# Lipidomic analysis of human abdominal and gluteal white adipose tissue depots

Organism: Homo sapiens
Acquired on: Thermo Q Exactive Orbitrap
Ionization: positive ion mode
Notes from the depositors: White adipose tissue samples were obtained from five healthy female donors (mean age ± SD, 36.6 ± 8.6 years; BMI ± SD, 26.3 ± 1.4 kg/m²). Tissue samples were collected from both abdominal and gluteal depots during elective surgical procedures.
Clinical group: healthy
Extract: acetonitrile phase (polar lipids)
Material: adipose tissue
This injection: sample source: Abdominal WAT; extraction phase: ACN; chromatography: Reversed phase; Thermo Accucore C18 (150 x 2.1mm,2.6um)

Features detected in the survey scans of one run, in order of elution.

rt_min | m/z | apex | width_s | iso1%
32.10 | 906.777 | 6.7e4 | 50 | -
32.10 | 356.389 | 6.6e4 | 27 | -
32.10 | 436.859 | 5.8e4 | 37 | -
32.10 | 303.290 | 5.6e4 | 19 | -
32.10 | 315.179 | 5.2e4 | 53 | -
32.14 | 480.842 | 2.6e5 | 398 | -
32.14 | 641.839 | 2.1e5 | 292 | -
32.14 | 429.262 | 1.7e5 | 408 | -
32.14 | 820.780 | 1.2e5 | 228 | -
32.14 | 668.876 | 8.4e4 | 53 | -
32.19 | 309.228 | 2.1e5 | 1374 | -
32.19 | 709.826 | 1.8e5 | 265 | -
32.19 | 488.957 | 1.5e5 | 234 | -
32.19 | 556.944 | 1.3e5 | 199 | -
32.19 | 381.226 | 9.5e4 | 329 | -
32.19 | 475.311 | 9.1e4 | 968 | -
32.19 | 363.172 | 6.2e4 | 19 | -
32.19 | 1090.733 | 6.1e4 | 21 | -
32.19 | 835.773 | 5.8e4 | 16 | -
32.23 | 682.807 | 2.7e5 | 263 | -
32.23 | 349.061 | 2.6e5 | 656 | -
32.23 | 350.988 | 2.1e5 | 494 | -
32.23 | 752.792 | 1.9e5 | 210 | -
32.23 | 954.758 | 1.2e5 | 191 | -
32.23 | 507.861 | 9.1e4 | 555 | -
32.23 | 615.487 | 8.8e4 | 1124 | -
32.23 | 688.523 | 8.3e4 | 795 | -
32.23 | 981.776 | 7.8e4 | 99 | -
32.23 | 286.908 | 7.4e4 | 347 | -
32.23 | 636.882 | 6.1e4 | 32 | -
32.23 | 558.511 | 5.9e4 | 13 | -
32.23 | 336.239 | 5.2e4 | 19 | -
32.28 | 818.783 | 2.0e5 | 210 | -
32.28 | 284.911 | 2.0e5 | 603 | -
32.28 | 659.289 | 1.7e5 | 313 | -
32.28 | 554.464 | 8.1e4 | 459 | -
32.28 | 614.903 | 7.4e4 | 127 | -
32.28 | 891.786 | 7.3e4 | 35 | -
32.28 | 330.264 | 6.9e4 | 21 | -
32.28 | 760.905 | 6.0e4 | 32 | -
